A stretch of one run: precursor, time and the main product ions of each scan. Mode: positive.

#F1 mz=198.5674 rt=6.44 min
m/z = 77.0427 101.0072 101.0246 105.0342 106.0462 119.0348 120.0387 137.0460 145.0161 158.0348 160.9875 163.0223 181.0345 197.0093
I(rel) = 10 4 7 100 6 10 8 9 15 7 4 20 69 6

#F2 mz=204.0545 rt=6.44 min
m/z = 105.0338 106.0364 110.0593 117.0004 132.9758 154.9046 160.9904 162.9964 166.0068 179.0048 179.9676 184.0040 197.0121 202.0123
I(rel) = 100 9 5 10 7 5 27 6 8 36 4 16 58 14

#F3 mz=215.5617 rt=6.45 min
m/z = 105.0333 116.9808 118.9895 135.0289 147.9773 151.0341 160.9914 179.0011 180.0106 184.0010 186.0001 197.0119 199.0469 202.0141
I(rel) = 100 4 5 5 11 4 44 38 9 15 5 74 13 15

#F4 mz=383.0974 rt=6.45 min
m/z = 105.0324 149.0601 150.0640 181.0329 189.0355 199.0447 207.0479 208.0499 225.0593 227.0562 253.0555 355.1000 357.0992 381.1363
I(rel) = 95 100 19 7 12 31 18 6 13 9 12 20 6 11

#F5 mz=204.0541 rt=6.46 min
m/z = 77.0363 105.0335 106.0390 119.9860 160.9902 162.1130 165.9905 166.9946 175.0706 178.9987 183.9754 197.0127 201.0041 202.0143
I(rel) = 10 100 9 6 30 4 6 5 5 16 5 33 5 45

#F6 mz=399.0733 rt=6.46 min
m/z = 79.0498 105.0335 106.0369 149.0611 160.9906 179.0071 197.0131 198.0146 202.0158 209.1176 215.0223 216.0268 249.0439 267.0505
I(rel) = 9 43 9 92 17 9 57 11 13 11 100 18 14 10

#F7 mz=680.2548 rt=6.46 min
m/z = 243.0976 337.1040 338.1064 339.1093 363.1198 365.1353 365.2242 366.1373 367.1399 367.1788
I(rel) = 1 48 9 2 1 100 1 27 4 1

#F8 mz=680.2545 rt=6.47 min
m/z = 243.1054 337.0636 337.1026 338.1065 363.1192 363.2522 365.1339 365.2223 366.1378 367.1391
I(rel) = 1 1 47 14 1 1 100 2 22 3

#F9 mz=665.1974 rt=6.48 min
m/z = 149.0591 334.0929 337.1032 338.1071 349.1984 351.2135 353.0781 353.1949 354.0827 355.0735 355.2213 371.2093 373.2247 391.2343
I(rel) = 15 10 100 21 6 7 58 4 7 5 4 4 15 7

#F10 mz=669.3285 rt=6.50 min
m/z = 247.0846 337.1048 353.0779 354.0807 355.2152 356.2248 371.2087 373.2249 374.2273 375.2260 391.2344 392.2339 399.0728 669.3332
I(rel) = 7 11 32 10 29 6 5 100 15 5 41 8 6 20

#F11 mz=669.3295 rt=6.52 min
m/z = 233.0724 247.0808 337.1031 338.1063 339.2491 353.0766 354.0816 355.2115 371.2090 373.2237 374.2289 391.2364 399.0709 669.3277
I(rel) = 8 7 100 23 7 42 8 18 14 58 15 31 9 15

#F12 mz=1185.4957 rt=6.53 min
m/z = 337.1044 338.1068 561.0842 683.3428 713.4273 762.0737 795.9675 804.3718 822.8539 868.0302 871.1785 940.9266 1043.4757 1185.4994
I(rel) = 34 12 6 7 6 6 6 10 5 5 8 6 8 100

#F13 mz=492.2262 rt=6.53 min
m/z = 105.0326 149.0585 150.0666 325.1634 331.1906 334.0956 335.1006 337.0942 345.0616 371.1077 373.2194 475.1012 476.1015 490.3364
I(rel) = 25 50 11 13 11 100 25 13 11 11 14 51 12 11

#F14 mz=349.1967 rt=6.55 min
m/z = 105.0338 106.0380 121.0273 121.0514 122.0326 123.0300 149.0575 150.0622 165.0530 166.0586 167.0582 197.0447 211.0866 264.9194
I(rel) = 91 10 100 9 19 12 55 18 77 27 11 7 7 8

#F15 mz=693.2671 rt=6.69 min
m/z = 133.0875 164.9233 166.1027 203.1107 337.1032 351.1179 352.1223 353.1183 365.1364 366.1388 367.1453 409.1890 455.9231 476.3474
I(rel) = 6 4 4 3 4 100 27 4 92 32 5 4 3 3

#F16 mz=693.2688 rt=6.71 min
m/z = 261.1105 272.0595 337.1041 351.1171 352.1204 365.1352 366.1389 366.2107 367.1429 369.1492 376.1646 379.1113 381.1083 476.3382
I(rel) = 2 2 4 69 13 100 16 3 6 2 2 2 3 2

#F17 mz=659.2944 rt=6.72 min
m/z = 149.0582 150.0592 155.0122 161.0651 163.0725 203.0557 275.2063 289.1151 290.1244 337.1042 345.1798 346.1877 351.1178 365.1380
I(rel) = 19 4 3 3 10 2 2 10 2 11 100 19 8 3

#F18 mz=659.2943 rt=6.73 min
m/z = 149.0610 149.1127 150.0616 163.0743 337.1024 338.1127 345.1779 346.1878 347.1832 351.1201 363.1928 365.1352 506.9342 576.1974
I(rel) = 15 4 5 6 14 5 100 13 7 3 3 4 3 3

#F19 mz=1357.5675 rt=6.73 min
m/z = 129.0722 253.1511 265.1436 337.1000 338.1031 419.2711 525.3593 539.1888 934.0134 1016.2879 1025.0482 1047.3339 1354.6587 1357.5635
I(rel) = 10 10 8 23 15 7 10 11 10 8 9 8 9 100

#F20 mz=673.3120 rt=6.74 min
m/z = 133.0782 149.0573 163.0745 165.0933 177.1087 289.1207 337.0998 345.1767 345.2226 346.1934 347.1853 351.1204 365.1421 645.8654
I(rel) = 11 25 44 11 10 16 21 100 13 15 11 33 20 10

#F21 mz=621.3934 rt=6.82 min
m/z = 89.0607 133.0862 165.0907 175.0947 177.1110 221.1380 247.2038 283.1732 291.2308 337.1031 338.1080 407.2044 451.2271 495.2613
I(rel) = 7 23 6 4 20 5 12 5 11 100 17 5 9 5

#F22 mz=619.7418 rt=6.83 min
m/z = 89.0592 117.0915 133.0848 166.0889 177.1119 221.1382 247.2041 254.1420 283.1734 291.2313 337.1032 338.1059 407.2008 451.2292
I(rel) = 6 3 20 4 15 5 9 4 5 15 100 18 5 4

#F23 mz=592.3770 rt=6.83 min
m/z = 133.0851 175.0969 177.1116 209.1162 221.1346 247.2041 265.1637 283.1741 291.2318 307.0929 407.2038 451.2284 452.2269 495.2549
I(rel) = 85 16 70 18 21 34 22 19 40 100 23 21 16 25

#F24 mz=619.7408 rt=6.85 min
m/z = 89.0598 121.0660 133.0843 165.0907 177.1107 221.1381 247.2037 283.1721 291.2300 337.1023 338.1092 365.1330 407.2009 495.2522
I(rel) = 5 6 38 9 23 7 10 7 18 100 16 6 8 6

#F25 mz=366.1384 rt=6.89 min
m/z = 105.0333 109.0660 175.0759 187.1489 207.0148 211.1513 213.0796 239.1523 241.0922 256.0544 327.1815 329.2805 355.1608 366.1363
I(rel) = 39 11 11 9 15 11 12 16 10 18 12 15 11 100

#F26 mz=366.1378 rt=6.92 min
m/z = 105.0334 106.0403 127.0229 149.1295 149.1464 164.0844 165.0569 173.0462 202.1647 215.0202 251.1482 253.1614 345.1917 366.1359
I(rel) = 45 11 13 14 17 11 17 12 11 11 15 15 13 100

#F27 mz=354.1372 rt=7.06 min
m/z = 105.0332 106.0343 163.0752 164.0760 199.0427 201.0413 221.0659 239.0735 303.0716 304.0665 325.0933 343.1011 344.1122 345.1024
I(rel) = 100 7 56 7 9 4 4 11 13 4 5 16 3 4

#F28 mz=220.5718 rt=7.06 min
m/z = 77.0489 105.0331 106.0363 147.9837 160.9920 163.0722 179.0010 184.0032 197.0115 199.0419 202.0138 211.0354 215.0214 216.0262
I(rel) = 3 70 9 3 16 3 25 6 34 4 9 3 100 7

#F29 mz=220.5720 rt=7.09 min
m/z = 77.0378 105.0337 106.0355 160.9914 179.0017 182.9957 184.0010 197.0109 199.0142 199.0462 202.0128 213.0623 215.0217 216.0259
I(rel) = 5 73 6 9 37 3 4 20 4 5 17 3 100 13

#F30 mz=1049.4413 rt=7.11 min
m/z = 145.1042 365.1324 603.2363 707.0304 707.2921 707.4884 708.2956 709.1943 709.2956 710.2793 711.2883 725.3018 726.3121 727.2955
I(rel) = 1 7 1 1 100 1 43 1 16 2 2 17 8 1

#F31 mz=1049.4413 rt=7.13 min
m/z = 365.1361 366.1409 707.1989 707.2909 707.4429 708.2955 709.2947 709.3780 710.2901 711.2832 725.3017 726.3066 727.3149 748.3152
I(rel) = 3 1 2 100 2 45 18 1 4 3 14 9 2 2

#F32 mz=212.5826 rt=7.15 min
m/z = 101.0226 105.0342 106.0371 149.0574 163.0198 173.0214 181.0332 182.0362 183.0292 199.0445 200.0430 201.0031 201.0406 205.0513
I(rel) = 6 39 5 5 9 6 18 9 4 100 19 4 16 5

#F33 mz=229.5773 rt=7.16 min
m/z = 77.0379 105.0337 106.0339 137.0979 147.9786 160.9904 167.0224 179.0014 184.0065 197.0111 198.0142 202.0112 215.0216 216.0278
I(rel) = 7 44 3 3 4 22 4 22 3 26 4 9 100 4

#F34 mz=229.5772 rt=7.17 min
m/z = 105.0331 108.0444 124.0890 148.0820 151.0323 160.9901 179.0000 181.0601 196.9565 197.0114 198.0196 202.0126 212.8275 215.0222
I(rel) = 56 2 4 3 3 16 17 2 2 24 4 7 3 100

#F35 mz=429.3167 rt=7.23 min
m/z = 77.0397 105.0330 163.0719 172.0934 179.0028 215.0208 251.0713 337.2024 367.6789 404.1915 404.3021 419.2425 427.0905 429.3152
I(rel) = 2 8 3 2 3 4 2 2 1 2 1 2 2 100

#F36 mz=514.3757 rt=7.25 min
m/z = 89.0592 133.0848 134.0887 163.0738 169.1917 177.1115 221.1379 283.1840 289.1602 327.2003 362.1205 365.1274 399.1057 495.3887
I(rel) = 20 100 9 7 6 45 16 8 8 37 10 7 6 11

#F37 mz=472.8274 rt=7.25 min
m/z = 89.0598 133.0839 177.1121 178.1165 221.1414 265.1665 271.2676 279.2303 285.1810 333.1875 375.1998 377.2180 412.1260 419.2245
I(rel) = 16 100 70 14 41 26 16 13 15 24 21 16 16 14

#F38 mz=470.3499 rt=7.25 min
m/z = 89.0601 133.0853 134.0864 175.0966 177.1116 178.1186 221.1349 283.1722 284.1765 327.1992 353.2138 365.1321 451.2665 451.3625
I(rel) = 26 100 14 18 85 15 25 51 12 14 13 13 12 26

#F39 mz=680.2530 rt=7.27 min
m/z = 133.0845 177.1118 247.2050 261.1085 291.2294 337.1029 337.2051 338.1070 339.1149 341.2642 365.1341 366.1379 367.1408 677.4440
I(rel) = 2 1 2 1 3 35 2 7 1 3 100 25 3 1

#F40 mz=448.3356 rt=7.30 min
m/z = 85.0998 89.0601 133.0827 144.0775 177.1106 217.1050 265.1631 351.6959 375.2042 377.2061 403.1426 409.0575 437.2310 446.2902
I(rel) = 13 31 100 28 44 16 31 15 17 25 13 16 15 22

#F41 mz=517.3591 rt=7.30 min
m/z = 89.0616 113.1333 133.0849 177.1099 188.1008 221.1358 227.2335 265.1667 327.2032 333.1906 349.1782 375.1998 419.2279 459.2574
I(rel) = 65 31 100 71 50 41 40 36 32 62 30 56 33 29

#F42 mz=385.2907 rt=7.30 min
m/z = 83.0851 107.0883 109.0986 129.0612 147.1192 233.0732 277.0959 319.1909 325.2224 337.2041 339.2396 340.2436 362.2327 385.2896
I(rel) = 5 6 8 5 7 7 8 6 5 7 5 7 7 100

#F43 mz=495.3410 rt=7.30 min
m/z = 89.0596 133.0853 144.0755 177.1119 178.1143 183.2087 195.1244 221.1350 241.2143 275.1610 283.1758 289.1601 333.1829 415.2473
I(rel) = 38 100 17 84 15 16 25 25 87 15 24 15 14 16

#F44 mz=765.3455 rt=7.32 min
m/z = 177.1155 243.0992 365.1338 366.1391 367.1375 423.1980 424.2033
I(rel) = 1 1 100 18 3 43 7

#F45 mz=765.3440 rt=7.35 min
m/z = 149.0970 184.0714 273.2193 291.2303 337.1039 365.1354 366.1379 367.1359 423.1979 424.1999 425.2087 471.1479 762.5408 763.4502
I(rel) = 3 4 3 2 5 100 22 5 56 9 3 3 2 3

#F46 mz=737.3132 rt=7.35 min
m/z = 184.0706 261.1060 337.1024 337.2031 338.1104 339.1076 355.2127 365.1346 367.1374 379.1478 381.1173 423.1967 424.2029 425.2054
I(rel) = 3 7 100 9 17 3 4 5 3 4 6 88 17 5

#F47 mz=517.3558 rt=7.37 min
m/z = 89.0584 133.0851 134.0906 177.1103 221.1394 265.1598 283.1777 289.1652 309.1908 333.1867 377.2075 481.2593 515.1691 515.3657
I(rel) = 30 100 10 61 8 8 8 9 8 21 10 11 22 20

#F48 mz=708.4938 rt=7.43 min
m/z = 365.1341 366.1374 367.1401 708.4927
I(rel) = 47 14 2 100

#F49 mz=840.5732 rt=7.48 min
m/z = 82.0542 127.1515 131.0715 133.0861 178.1219 229.1633 365.1349 464.3025 494.2390 497.1455 823.5366 836.6160 837.6278 840.5702
I(rel) = 1 1 2 2 1 1 3 1 1 1 1 5 2 100

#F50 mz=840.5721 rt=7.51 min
m/z = 89.0610 133.0862 137.0986 175.0935 177.1198 183.2075 337.1029 416.8122 497.3462 529.2590 568.2339 660.0800 836.6173 840.5742
I(rel) = 3 3 2 2 2 3 2 2 2 2 2 2 2 100

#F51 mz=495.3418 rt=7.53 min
m/z = 109.0994 133.0853 144.0744 163.0963 175.0963 177.1112 221.1373 241.2193 283.1666 289.1612 333.1978 429.3352 493.2444 493.2909
I(rel) = 14 82 22 18 19 100 19 37 29 23 20 17 17 15

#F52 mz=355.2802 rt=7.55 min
m/z = 121.0335 161.0626 172.0568 225.0907 243.1066 261.1148 301.1943 319.2126 335.1889 337.2223 339.2134 339.2421 353.2588 355.2779
I(rel) = 6 6 6 6 12 7 7 9 9 20 6 8 6 100

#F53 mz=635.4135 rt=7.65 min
m/z = 184.0704 337.1050 338.1070 347.1658 355.2775 365.1318 366.1415 399.9753 591.3721 632.4163 632.5938 633.4218 633.4448 635.4109
I(rel) = 4 15 8 3 5 2 2 2 7 6 2 45 42 100

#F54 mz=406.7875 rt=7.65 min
m/z = 95.0839 103.0380 123.0767 133.0853 144.0613 151.0968 163.0963 241.2184 274.1653 321.6623 368.8221 384.7385 393.2051 398.7671
I(rel) = 33 50 34 31 34 43 60 38 40 31 33 100 40 32

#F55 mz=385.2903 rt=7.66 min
m/z = 107.0875 152.0604 181.0363 185.0767 185.1322 189.0408 207.0505 215.0554 215.1462 251.0820 266.2795 277.0950 373.2997 385.2893
I(rel) = 2 3 3 3 3 2 4 3 2 8 2 5 3 100

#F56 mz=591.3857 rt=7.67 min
m/z = 123.1149 185.1337 319.2214 332.3154 337.1018 365.1384 393.3474 406.7563 409.3434 429.3670 531.3820 547.3347 589.3952 591.3861
I(rel) = 3 2 3 3 2 3 4 2 3 2 3 2 43 100

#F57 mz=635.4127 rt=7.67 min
m/z = 188.0983 337.1011 338.1052 355.2842 365.1299 410.2917 549.8539 576.4209 582.3068 591.3750 631.4123 632.4183 633.4376 635.4130
I(rel) = 3 23 6 3 8 3 3 3 3 5 4 11 70 100

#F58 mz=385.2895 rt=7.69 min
m/z = 119.0036 129.0670 163.1093 181.0366 183.0715 189.0398 207.0507 226.0582 233.0730 251.0786 261.1988 277.0948 307.2306 385.2905
I(rel) = 5 6 4 4 5 6 8 6 5 19 4 7 4 100

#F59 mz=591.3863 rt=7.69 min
m/z = 106.0523 121.0953 311.2461 365.1335 393.3507 409.3510 429.3576 531.3903 547.3411 548.3738 572.2438 589.2593 589.3940 591.3868
I(rel) = 3 3 3 7 3 5 3 4 7 3 3 3 90 100

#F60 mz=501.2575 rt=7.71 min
m/z = 149.0580 215.0433 216.0438 315.0549 327.1298 371.1178 389.1324 399.1896 401.2007 427.1763 443.3330 445.1960 499.3780 501.2570
I(rel) = 9 36 10 11 12 10 13 21 13 16 10 32 11 100

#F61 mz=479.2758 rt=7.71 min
m/z = 89.0616 111.1168 133.0847 137.0002 145.0071 177.1117 191.0092 200.9965 219.0046 220.0076 233.0730 237.0155 283.1731 465.3790
I(rel) = 8 7 24 30 4 9 22 16 100 14 4 10 11 5

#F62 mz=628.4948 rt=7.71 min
m/z = 89.0587 133.0851 149.0588 177.1109 221.1334 239.1492 285.2366 311.2545 312.2625 337.1033 338.1039 339.1086 365.1341 411.3547
I(rel) = 12 28 10 16 7 7 7 22 15 100 35 8 7 10

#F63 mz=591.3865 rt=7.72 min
m/z = 163.0734 164.9253 233.0744 272.2069 296.1612 311.2500 337.1049 365.1368 409.3474 410.3379 531.3870 547.3512 589.4175 591.3873
I(rel) = 5 4 3 3 4 4 3 4 17 3 4 8 100 54

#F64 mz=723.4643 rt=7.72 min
m/z = 160.9123 227.1300 251.1324 279.1368 337.0976 355.2794 365.1329 409.2169 426.1919 649.8711 663.4550 679.4379 721.4976 723.4693
I(rel) = 5 7 5 5 12 10 9 5 5 5 5 12 90 100

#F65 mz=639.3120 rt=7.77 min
m/z = 177.1205 184.0690 217.1042 218.1052 269.1405 325.1964 326.2002 337.1032 338.1074 339.1068 341.1685 635.4161 636.4152 637.4117
I(rel) = 1 1 2 1 3 100 15 78 15 3 2 1 6 5

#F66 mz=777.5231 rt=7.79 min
m/z = 184.0735 315.0920 355.2808 356.2843 357.2851 389.1691 423.2520 424.2515 445.2303 446.2326 447.2413
I(rel) = 1 1 81 17 3 3 2 1 100 20 3

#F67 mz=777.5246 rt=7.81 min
m/z = 180.9877 315.0919 333.1071 355.2804 356.2840 357.2871 371.1593 372.1613 389.1654 445.2312 446.2354 447.2366
I(rel) = 1 2 1 90 17 3 1 1 3 100 20 3

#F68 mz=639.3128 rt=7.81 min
m/z = 133.0852 177.1315 227.1229 269.1336 325.1972 326.1998 328.2018 337.1036 338.1055 339.1075 413.3682 591.3786 636.4401 637.4059
I(rel) = 1 1 2 4 100 18 1 80 16 3 2 2 2 3

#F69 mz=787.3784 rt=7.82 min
m/z = 131.0690 133.0868 177.1105 184.0725 315.0944 365.1361 371.1559 389.1683 445.2308 446.2344 447.2386 448.2394
I(rel) = 1 4 2 13 1 1 1 6 100 19 6 1

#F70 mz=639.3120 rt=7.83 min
m/z = 81.0623 136.0816 171.1158 321.2319 325.1973 326.2006 327.2096 337.1042 338.1071 339.1129 478.1383 636.4165 637.3013 637.4137
I(rel) = 2 2 1 1 100 13 3 68 13 2 1 2 2 3

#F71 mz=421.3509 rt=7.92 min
m/z = 89.0592 98.9828 106.9890 133.0859 134.9836 152.9943 154.0007 162.9794 171.0075 180.9895 181.0974 199.0068 226.9544 357.2351
I(rel) = 4 3 6 4 24 100 5 79 10 90 3 5 2 3

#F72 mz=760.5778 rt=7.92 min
m/z = 89.0608 127.1463 133.0849 177.1097 184.0721 197.2272 315.0936 337.0964 389.1662 445.2313 446.2340 662.6074 743.5496 760.5766
I(rel) = 4 4 8 6 34 4 3 3 8 100 23 3 5 5

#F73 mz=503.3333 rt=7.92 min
m/z = 175.1449 181.1307 219.1121 235.0972 309.1647 345.2274 403.2678 443.3447 469.3390 485.3114 485.3430 501.2650 501.3730 503.3323
I(rel) = 3 3 3 5 4 3 3 4 3 3 2 9 100 16

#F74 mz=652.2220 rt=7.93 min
m/z = 149.0574 184.0717 311.2464 337.1033 338.1064 339.1071 355.2779 365.1340 366.1359 527.1620 649.2042 649.4429 650.2039 650.4376
I(rel) = 4 3 1 100 25 3 1 15 6 2 7 2 5 2

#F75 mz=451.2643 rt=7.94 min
m/z = 89.0604 95.0872 97.0642 103.0351 107.0856 119.0848 133.0867 159.1096 191.1042 239.1477 253.1071 355.2121 395.2025 451.2646
I(rel) = 13 8 6 8 6 6 13 6 8 10 9 8 6 100

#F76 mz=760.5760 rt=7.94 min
m/z = 133.0838 177.1099 184.0716 197.2268 221.1361 259.0348 337.1027 353.2141 391.3174 445.2316 446.2340 547.3297 743.5459 760.5733
I(rel) = 17 18 79 10 7 8 10 6 6 100 25 8 7 21

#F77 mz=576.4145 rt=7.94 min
m/z = 133.0972 203.0668 204.1414 233.0778 247.2010 261.1062 291.2419 337.1031 338.1036 365.1356 397.3437 398.3442 573.3979 576.4133
I(rel) = 3 2 2 4 2 7 2 19 5 12 41 14 2 100

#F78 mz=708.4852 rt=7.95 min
m/z = 136.0774 184.0707 190.1086 355.2802 356.3499 365.1346 366.1378 370.2951 391.3167 510.4105 511.4084 528.4239 529.4285 546.4302
I(rel) = 6 5 15 6 7 100 30 5 4 14 9 75 22 11

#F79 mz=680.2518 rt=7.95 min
m/z = 113.1314 151.0977 337.1029 338.1057 355.2844 365.1340 365.3562 366.1371 367.1418 368.1437 369.2916 538.5074 677.4791 678.4853
I(rel) = 1 1 51 11 3 100 1 19 6 1 2 2 14 9

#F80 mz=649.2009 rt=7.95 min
m/z = 149.0586 150.0614 184.0701 337.1031 337.1541 338.1078 339.1060 355.2863 365.1328 527.1670 528.1650 585.4388 647.4194 649.2020
I(rel) = 5 1 1 100 2 20 1 3 5 5 2 1 8 15

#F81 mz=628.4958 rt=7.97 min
m/z = 133.0844 149.0606 177.1212 261.1100 311.2526 325.1965 337.1038 338.1041 355.2794 371.2430 395.3633 409.1207 413.3805 507.2095
I(rel) = 21 10 8 36 18 13 100 24 11 7 9 32 7 8

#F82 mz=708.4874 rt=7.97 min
m/z = 172.0947 184.0704 193.1911 247.2190 337.1004 355.2842 365.1354 366.1389 367.1381 369.3040 510.3975 510.4354 528.4246 546.4355
I(rel) = 7 17 6 5 9 9 100 26 7 9 5 6 20 4

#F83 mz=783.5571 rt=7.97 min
m/z = 124.9996 184.0723 185.0777 223.0448 355.2806 356.2861 357.2870 365.1320 445.2385 446.2333 451.2660 452.2697 780.5255 780.5578
I(rel) = 2 36 6 2 100 17 3 2 3 3 26 8 2 2

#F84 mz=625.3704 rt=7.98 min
m/z = 149.0595 163.0764 261.1073 311.2548 312.2566 325.1978 337.1013 338.1053 355.2809 381.3529 399.3653 409.1186 427.3567 507.2014
I(rel) = 10 34 9 20 9 6 100 21 8 8 6 6 7 7

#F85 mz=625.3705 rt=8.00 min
m/z = 105.0324 133.0841 149.0600 163.0751 164.0797 177.1112 261.1090 311.2549 325.1963 337.1032 338.1093 339.1082 381.3473 409.1194
I(rel) = 8 9 7 29 4 5 5 17 4 100 23 4 4 5

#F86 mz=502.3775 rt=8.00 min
m/z = 133.0872 148.0624 171.1138 196.9835 241.1542 261.1158 309.1721 342.7045 376.2212 399.1456 443.3390 485.3421 499.3751 502.3755
I(rel) = 5 5 5 6 5 6 7 6 5 6 8 10 6 100

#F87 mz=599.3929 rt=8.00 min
m/z = 133.0889 168.0420 175.1576 227.1568 284.0993 311.2558 312.2557 355.1473 425.2443 463.2754 483.3766 596.2569 597.2589 599.3866
I(rel) = 20 11 8 9 9 100 32 10 7 10 8 8 10 37

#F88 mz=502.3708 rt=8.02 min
m/z = 101.0604 106.0399 111.1159 117.0893 121.1023 133.0858 177.1140 215.0667 219.2108 449.3082 483.3074 485.3420 499.3365 500.3523
I(rel) = 65 42 63 79 53 100 63 45 52 43 55 42 62 65

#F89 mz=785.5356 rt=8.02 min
m/z = 149.0619 184.0718 185.0842 208.0011 293.2098 311.2576 337.1009 355.2782 445.2357 495.2503 497.2710 498.2789 781.5087 783.4730
I(rel) = 10 100 4 6 4 5 4 8 10 4 68 14 4 4

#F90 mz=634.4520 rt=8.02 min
m/z = 124.0749 163.1502 221.1383 321.1414 335.6722 337.1307 347.2574 365.1304 451.6835 631.2372 631.4163 632.2387 632.4227 634.4575
I(rel) = 8 7 6 8 6 7 7 15 7 23 70 16 33 100

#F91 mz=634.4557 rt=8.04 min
m/z = 121.0959 177.1158 187.1474 213.1032 291.1536 319.2109 337.1058 450.1724 586.3919 631.2463 631.4144 632.2386 632.4202 634.4598
I(rel) = 6 5 7 5 6 5 22 6 5 19 34 7 24 100

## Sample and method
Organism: Homo sapiens
Instrument: maXis
Study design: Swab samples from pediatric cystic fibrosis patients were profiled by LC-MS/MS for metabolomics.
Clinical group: pediatric cystic fibrosis
Method: maXis LC-MS/MS
Project: Pediatric CF samples
MassIVE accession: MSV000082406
